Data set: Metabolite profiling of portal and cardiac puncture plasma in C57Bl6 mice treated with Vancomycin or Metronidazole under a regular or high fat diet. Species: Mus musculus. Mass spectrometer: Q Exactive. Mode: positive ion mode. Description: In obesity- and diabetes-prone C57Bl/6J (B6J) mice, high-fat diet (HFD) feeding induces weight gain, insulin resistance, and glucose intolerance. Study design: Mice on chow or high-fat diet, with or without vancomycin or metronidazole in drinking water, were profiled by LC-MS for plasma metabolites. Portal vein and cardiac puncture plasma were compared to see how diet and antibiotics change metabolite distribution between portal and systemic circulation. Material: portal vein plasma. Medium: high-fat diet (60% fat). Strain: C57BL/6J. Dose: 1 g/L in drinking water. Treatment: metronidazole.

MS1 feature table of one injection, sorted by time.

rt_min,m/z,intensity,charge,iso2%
4.10,86.096,4.0e5,-,-
4.11,679.121,9.8e5,-,-
4.11,264.132,2.7e5,-,-
4.12,412.306,3.9e5,2,-
4.12,658.505,3.9e5,-,-
4.12,717.158,2.5e5,1,-
4.12,616.171,2.2e6,-,-
4.12,669.175,1.7e6,1,33
4.12,73.039,7.1e5,-,-
4.12,470.849,6.2e5,2,-
4.12,115.045,6.0e5,-,-
4.12,681.118,3.7e5,-,-
4.13,325.219,3.8e5,1,-
4.13,664.156,2.8e5,1,-
4.13,748.223,1.7e6,1,15
4.13,135.064,1.2e6,-,-
4.13,441.327,1.1e6,1,-
4.13,342.246,8.3e5,1,-
4.13,265.112,2.9e6,1,-
4.13,115.054,7.8e5,1,8
4.13,617.175,7.8e5,1,-
4.13,73.039,7.8e5,-,-
4.13,147.075,7.7e5,-,-
4.13,214.179,4.6e5,1,-
4.13,232.189,3.3e5,-,-
4.13,670.120,2.6e5,1,42
4.14,133.064,9.4e5,-,-
4.15,484.785,9.2e5,-,-
4.15,481.793,3.1e5,-,-
4.15,162.054,3.4e5,-,-
4.16,470.348,1.1e6,-,-
4.16,400.288,5.6e5,-,-
4.16,690.493,2.8e5,-,-
4.16,360.066,2.5e5,-,-
4.16,498.761,2.3e5,-,-
4.16,155.042,3.4e6,-,-
4.16,482.788,2.8e6,1,-
4.16,480.790,2.8e6,-,-
4.16,478.792,1.1e6,1,-
4.16,644.489,2.6e5,-,-
4.16,217.055,2.6e5,-,-
4.17,458.329,3.3e5,1,-
4.17,141.017,2.4e6,-,-
4.17,213.051,2.4e5,-,-
4.18,478.836,8.8e5,-,-
4.18,476.838,7.6e5,-,-
4.18,748.534,4.3e5,-,-
4.18,510.203,3.2e5,-,-
4.18,496.764,2.6e5,-,-
4.18,240.179,2.4e5,-,-
4.18,347.081,2.2e5,-,-
4.18,516.371,2.2e5,-,-
4.18,178.118,2.3e6,1,-
4.18,134.057,1.5e6,1,-
4.18,116.047,9.2e5,-,-
4.18,499.368,8.7e5,1,-
4.18,73.039,8.1e5,-,-
4.18,72.044,4.4e5,-,-
4.18,175.070,3.5e5,-,-
4.18,98.023,2.7e5,-,-
4.19,231.071,2.8e5,-,-
4.19,528.389,4.3e5,2,-
4.19,265.080,2.3e5,-,-
4.20,479.830,2.5e6,-,-
4.21,441.828,5.0e5,-,-
4.21,503.048,3.2e5,-,-
4.21,85.039,2.7e5,-,-
4.21,267.057,1.7e6,1,-
4.21,499.870,4.2e5,-,-
4.21,474.840,2.7e5,-,-
4.22,74.096,1.8e6,-,-
4.22,287.108,1.4e6,-,-
4.22,158.080,1.0e6,1,-
4.22,369.349,4.5e5,1,-
4.22,505.864,4.3e5,1,-
4.22,176.091,4.1e5,-,-
4.22,133.085,3.3e5,-,-
4.22,450.045,2.7e5,-,-
4.22,480.834,2.3e5,-,-
4.22,133.056,6.4e5,-,-
4.23,177.038,1.2e6,1,-
4.23,473.836,2.6e6,-,-
4.23,503.865,3.6e5,-,-
4.24,194.065,8.5e5,-,-
4.24,310.184,8.0e5,-,-
4.24,113.023,3.0e5,-,-
4.24,282.153,8.6e5,1,-
4.24,247.116,3.6e5,1,-
4.24,495.060,2.6e5,-,-
4.24,217.088,2.4e5,-,-
4.25,442.057,4.1e5,-,-
4.25,283.048,3.9e5,-,-
4.25,164.037,3.7e5,-,-
4.25,234.132,3.3e5,-,-
4.25,184.059,1.5e6,1,-
4.25,709.066,7.3e5,-,-
4.25,497.057,6.2e5,-,-
4.25,218.065,5.4e5,1,-
4.25,719.052,3.7e5,-,-
4.25,166.049,3.1e5,-,-
